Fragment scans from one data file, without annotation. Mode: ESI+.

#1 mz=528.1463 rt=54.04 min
528.1463:100
